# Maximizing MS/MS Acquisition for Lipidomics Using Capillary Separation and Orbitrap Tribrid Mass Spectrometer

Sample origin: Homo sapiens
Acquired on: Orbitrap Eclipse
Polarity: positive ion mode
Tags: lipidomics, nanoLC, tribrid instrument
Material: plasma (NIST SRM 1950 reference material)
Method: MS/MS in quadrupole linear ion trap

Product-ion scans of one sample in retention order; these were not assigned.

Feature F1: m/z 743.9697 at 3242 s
[384.8240, 18] [412.7290, 42] [427.7151, 24]
[454.7120, 38] [469.7191, 28] [496.7760, 38]
[511.7501, 81] [525.8051, 18] [538.8571, 100]
[620.8771, 78]

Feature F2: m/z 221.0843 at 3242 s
[73.0281, 26] [75.0411, 11] [90.9891, 20]
[93.0530, 8] [109.0260, 3] [121.0690, 4]
[148.9731, 100] [177.0441, 6] [205.2090, 5]
[208.9510, 6]

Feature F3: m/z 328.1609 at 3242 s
[56.9341, 5] [90.9831, 7] [99.0540, 11]
[221.0450, 75] [225.0360, 32] [226.9050, 5]
[233.7690, 4] [234.1911, 5] [238.1531, 4]
[239.0461, 100]

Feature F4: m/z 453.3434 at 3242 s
[88.0800, 14] [102.1190, 50] [123.1320, 7]
[209.0510, 23] [210.1850, 27] [226.0660, 17]
[326.2410, 16] [335.1711, 14] [336.3330, 10]
[435.3260, 100]

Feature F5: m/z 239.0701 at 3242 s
[44.9121, 32] [69.0581, 10] [73.0130, 32]
[89.0620, 25] [91.1280, 42] [95.0600, 11]
[102.1301, 43] [105.0170, 20] [183.0571, 10]
[221.0510, 100]

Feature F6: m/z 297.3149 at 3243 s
[54.9070, 28] [57.0820, 18] [81.1141, 29]
[91.0601, 40] [93.1220, 15] [225.0410, 44]
[226.0650, 16] [227.0130, 100] [228.8911, 14]
[282.9590, 23]

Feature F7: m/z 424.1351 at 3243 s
[88.9630, 6] [99.0541, 100] [102.1210, 15]
[132.9991, 7] [209.0530, 6] [351.9700, 10]
[353.8030, 47] [356.0310, 7] [381.8510, 15]
[406.3591, 8]

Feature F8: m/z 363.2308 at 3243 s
[56.9561, 55] [59.9181, 5] [88.1121, 8]
[149.0491, 100] [192.9970, 4] [250.9320, 20]
[285.3410, 5] [287.0670, 4] [302.9820, 6]
[344.9150, 5]

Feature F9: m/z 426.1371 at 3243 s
[101.0690, 14] [228.9460, 12] [271.0110, 7]
[349.0230, 3] [355.7510, 100] [357.3751, 3]
[357.8161, 3] [369.9200, 6] [383.2401, 3]
[383.7820, 20]

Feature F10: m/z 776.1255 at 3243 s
[88.0551, 100] [471.7400, 41] [514.0300, 48]
[516.9860, 41] [545.7930, 35] [550.0970, 34]
[554.9110, 53] [580.9860, 34] [582.0180, 52]
[718.8741, 46]

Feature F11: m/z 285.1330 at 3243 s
[54.8950, 34] [56.9520, 43] [71.0330, 35]
[82.9741, 37] [88.0640, 63] [98.9881, 83]
[141.9900, 93] [143.0510, 80] [144.0930, 83]
[268.9341, 100]

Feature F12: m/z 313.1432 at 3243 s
[54.9221, 72] [56.9711, 39] [70.9621, 38]
[81.0201, 49] [90.9410, 88] [121.0420, 45]
[139.1191, 100] [148.9651, 68] [203.0491, 82]
[226.1130, 71]
